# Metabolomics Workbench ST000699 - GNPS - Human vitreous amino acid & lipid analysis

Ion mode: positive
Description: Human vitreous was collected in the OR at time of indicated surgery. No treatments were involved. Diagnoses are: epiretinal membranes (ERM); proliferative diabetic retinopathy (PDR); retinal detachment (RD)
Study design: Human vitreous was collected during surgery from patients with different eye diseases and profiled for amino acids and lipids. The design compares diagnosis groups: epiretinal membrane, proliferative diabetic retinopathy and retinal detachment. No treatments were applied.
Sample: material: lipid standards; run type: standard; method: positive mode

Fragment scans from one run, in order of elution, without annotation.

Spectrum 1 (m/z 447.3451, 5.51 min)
TALL: [447.351 149.023]
MEDIUM: [412.350 342.955 326.992 307.187 289.178 167.033 85.102]
SHORT: [430.379 406.310 387.025 364.979 343.020 342.992 333.297 328.256 327.016 324.946 300.971 298.966 280.987 280.961 254.979 236.974 141.162 71.086 57.072]

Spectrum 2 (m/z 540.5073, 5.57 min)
TALL: [540.505]
MEDIUM: [523.417 327.201 59.062]
SHORT: [523.131 505.096 454.255 253.108 243.157 191.107 177.112 133.085 89.060]

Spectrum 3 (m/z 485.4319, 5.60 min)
TALL: [485.428 59.063]
SHORT: [380.972 216.965 172.977 59.088]

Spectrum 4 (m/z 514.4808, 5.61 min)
TALL: [514.477 353.272 88.113]
MEDIUM: [355.284 327.255 325.234]
SHORT: [127.113 124.093 123.093 102.129 95.088]

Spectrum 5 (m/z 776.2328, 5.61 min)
TALL: [776.227]
MEDIUM: [741.191 503.104 445.119 429.086 371.100 355.069 341.016 281.051]
SHORT: [519.135 415.034 389.108 359.025 299.060 297.081 285.009 266.998 223.062 221.082 207.033]

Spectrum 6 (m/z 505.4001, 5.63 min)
TALL: [505.402 59.064]
SHORT: [470.364 470.328 423.307 400.979 386.273 385.146 382.983 361.293 356.293 355.285 314.909 280.971 127.116 115.094 115.085 89.057]

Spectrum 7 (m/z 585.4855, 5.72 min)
TALL: [585.485]
MEDIUM: [413.265 59.063]
SHORT: [525.340 498.266 353.221 195.082 195.040]

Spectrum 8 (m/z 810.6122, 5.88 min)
TALL: [810.606]
MEDIUM: [751.535 580.537]
SHORT: [793.540 627.545 579.536]

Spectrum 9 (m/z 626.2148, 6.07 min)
TALL: [626.218 297.082 281.050]
MEDIUM: [519.138 445.121 429.089 369.123 355.069 341.017 299.062 223.064]
SHORT: [609.202 565.950 503.121 415.037 387.133 371.101 359.037 313.115 266.998 265.017 221.083 207.034 149.047 147.067]

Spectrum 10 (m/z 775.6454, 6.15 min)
TALL: [717.588]
MEDIUM: [775.639 184.073]

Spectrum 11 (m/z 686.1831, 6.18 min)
TALL: [686.181 355.068]
MEDIUM: [429.085 371.103 297.083 281.049 266.995 223.060]
SHORT: [579.117 373.078 341.020 299.060 207.043]

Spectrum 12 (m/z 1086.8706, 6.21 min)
TALL: [1086.859 739.572 717.584]
MEDIUM: [1086.884 740.574 680.497]
SHORT: [1076.536 1046.727 1026.531 1024.583 718.603 681.496 184.072]

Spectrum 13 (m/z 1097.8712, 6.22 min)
TALL: [1097.865 739.575]
MEDIUM: [680.491]

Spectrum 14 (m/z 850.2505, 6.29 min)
TALL: [850.248]
MEDIUM: [815.216 445.119 429.088 371.101 355.070]
SHORT: [577.129 519.141 503.106 463.128 415.034 359.030 341.017 299.061 297.081 281.050 266.998 223.064 221.086]

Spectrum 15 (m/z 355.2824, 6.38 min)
TALL: [355.283]
MEDIUM: [127.111 57.074]
SHORT: [184.181 181.085 155.142 99.044 85.105 81.074 71.087]

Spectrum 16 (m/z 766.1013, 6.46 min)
TALL: [580.538]
MEDIUM: [579.534]
SHORT: [581.541]

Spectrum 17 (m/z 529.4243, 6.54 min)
TALL: [529.421 59.063]
MEDIUM: [139.121]
SHORT: [443.049 413.259 391.345]

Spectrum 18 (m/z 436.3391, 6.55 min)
TALL: [436.345]
MEDIUM: [419.304 395.283 256.963 149.023 71.090]
SHORT: [149.029 113.056]

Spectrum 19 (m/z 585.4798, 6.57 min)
TALL: [585.483 59.063]
SHORT: [525.393 413.263 195.062]

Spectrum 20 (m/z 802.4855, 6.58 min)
TALL: [802.487 715.459 532.234]
MEDIUM: [579.541 463.210 445.204]
SHORT: [222.014]

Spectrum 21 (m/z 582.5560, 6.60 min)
TALL: [582.551]
MEDIUM: [59.063]
SHORT: [565.383 444.329 413.266 284.283 258.274]

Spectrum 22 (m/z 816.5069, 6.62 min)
TALL: [816.503]
MEDIUM: [784.464 546.247]
SHORT: [786.220 715.463 712.084 579.553 579.529 529.162 498.187 463.219 463.203 445.211 445.189 219.976 219.966]

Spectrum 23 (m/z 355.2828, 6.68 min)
TALL: [355.284]
MEDIUM: [155.143]
SHORT: [250.227 187.017 127.116 127.104 109.099 71.090 57.073]

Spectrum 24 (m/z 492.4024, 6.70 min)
TALL: [102.129]
MEDIUM: [492.403 475.297 363.170]
SHORT: [419.239 397.077 383.035 307.111 251.051]

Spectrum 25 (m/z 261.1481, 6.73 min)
TALL: [98.977]
MEDIUM: [201.061 201.025 160.036 159.998 159.034 158.996 141.003 140.001 99.980]
SHORT: [242.951 220.061 219.053 200.968 200.059 180.968 178.048 178.010 177.049 177.007 160.011 158.017 141.039 116.987 114.061 113.065 102.969]

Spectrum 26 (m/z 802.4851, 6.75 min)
TALL: [802.492 715.459 532.237]
MEDIUM: [463.213 445.203]
SHORT: [733.459 550.233]

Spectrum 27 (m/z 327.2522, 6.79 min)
TALL: [327.253]
MEDIUM: [266.989 127.111 57.073]
SHORT: [310.186 251.045 251.002 233.036 229.100 228.090 224.977 215.065 215.024 174.991 168.057 153.069 152.061 151.054 137.022 109.100 98.985 88.115 77.040 67.056 59.063]

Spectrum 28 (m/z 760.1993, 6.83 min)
TALL: [760.203 371.101 355.070]
MEDIUM: [429.084 281.051]
SHORT: [653.143 637.097 447.104 445.114 429.127 429.100 415.054 341.026 341.009 299.066 297.080 284.999 266.997 223.064 207.031]

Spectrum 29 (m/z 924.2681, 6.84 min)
TALL: [924.272]
MEDIUM: [889.238 445.117 429.087 371.102 355.071]
SHORT: [873.210 519.136 503.109 463.125 415.041 359.025 341.016 299.060 297.081 281.048 267.000 223.065 221.084]

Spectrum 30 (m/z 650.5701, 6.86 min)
TALL: [650.572]
MEDIUM: [88.113]
SHORT: [585.204]

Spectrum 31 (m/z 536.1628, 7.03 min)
TALL: [536.165 281.051]
MEDIUM: [519.134 503.109 415.036 341.019 326.964 299.061 147.065]
SHORT: [265.021 221.084 207.034 149.045 73.049]

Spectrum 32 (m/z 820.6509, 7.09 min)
TALL: [762.601]
MEDIUM: [820.655 184.074]

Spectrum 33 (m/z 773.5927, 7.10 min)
TALL: [762.600]
MEDIUM: [773.591 725.506 184.073]
SHORT: [601.514 579.537]

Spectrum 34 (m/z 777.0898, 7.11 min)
TALL: [777.094 769.623 768.626 768.601 725.501 579.532]
MEDIUM: [766.117 709.528 602.528 601.511 580.535 198.091]
SHORT: [726.510 514.331 146.990]

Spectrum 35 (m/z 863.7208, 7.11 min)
TALL: [762.601]
MEDIUM: [819.565 784.582 184.073]
SHORT: [863.722 803.507 800.548 725.499 716.480]

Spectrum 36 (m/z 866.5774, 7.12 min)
TALL: [866.580 784.582]
MEDIUM: [725.503]
SHORT: [601.519 601.508 579.532]

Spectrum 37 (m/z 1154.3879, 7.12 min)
TALL: [1154.381 784.585 762.600]
SHORT: [785.584 763.587 725.506 184.073]

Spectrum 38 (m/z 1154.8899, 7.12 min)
TALL: [1154.885 785.583 784.580 763.605 762.599]
MEDIUM: [764.606]
SHORT: [725.508 184.073]

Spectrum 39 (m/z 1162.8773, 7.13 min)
TALL: [1162.870]
MEDIUM: [611.590 610.588]
SHORT: [1159.110 1070.797 800.548 784.574 59.064]

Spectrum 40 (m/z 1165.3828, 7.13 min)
TALL: [1165.380 784.581 612.595 611.588]
MEDIUM: [613.597 610.585]
SHORT: [725.499 601.504 59.063]

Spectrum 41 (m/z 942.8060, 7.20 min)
TALL: [534.523]
MEDIUM: [552.534 264.268]
SHORT: [516.513]

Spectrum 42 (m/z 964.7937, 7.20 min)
TALL: [964.786 574.516]
MEDIUM: [413.265]

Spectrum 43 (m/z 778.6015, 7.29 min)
TALL: [778.608 579.533]
MEDIUM: [720.553]
SHORT: [743.617 593.551 59.063]

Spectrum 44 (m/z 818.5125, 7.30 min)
TALL: [758.497]
MEDIUM: [818.522 776.511 715.455]
SHORT: [445.203]

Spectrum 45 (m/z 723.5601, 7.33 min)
TALL: [723.561 582.544]
MEDIUM: [581.543 580.536]
SHORT: [537.397]

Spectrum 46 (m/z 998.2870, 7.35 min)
TALL: [998.287]
MEDIUM: [963.253 445.119 429.089 371.101 355.070]
SHORT: [947.252 741.186 593.166 519.140 503.112 415.037 389.115 359.034 341.018 299.064 297.077 281.052 223.062 221.083]

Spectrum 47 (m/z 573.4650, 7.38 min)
TALL: [573.469]
MEDIUM: [384.321 59.063]
SHORT: [412.350 411.348 383.319 356.286 355.290]

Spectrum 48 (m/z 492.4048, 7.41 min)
TALL: [102.129]
MEDIUM: [492.406 475.298]
SHORT: [419.233 363.177 251.045]

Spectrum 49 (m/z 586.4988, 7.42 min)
TALL: [586.503 425.362 88.113]
MEDIUM: [569.433 383.331]
SHORT: [584.616 569.498 545.335 463.161 413.273 413.256 397.330 397.311 355.280 327.278 327.262 327.242 299.220 59.062]

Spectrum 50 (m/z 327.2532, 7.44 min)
TALL: [327.253]
MEDIUM: [266.990 127.111]
SHORT: [310.215 310.192 309.214 285.944 251.038 233.035 228.090 227.085 224.976 215.070 215.025 187.031 175.020 174.992 168.056 153.068 152.063 151.054 137.022 109.100 98.986 77.041 67.054 59.062 57.073]

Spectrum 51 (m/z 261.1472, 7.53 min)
TALL: [98.976]
MEDIUM: [261.145 200.973 160.035 160.001 159.033 158.995 141.004 140.980 140.002 113.059]
SHORT: [247.899 201.081 201.065 200.022 164.972 159.016 114.066 102.970 100.976 99.990 99.978 71.954]
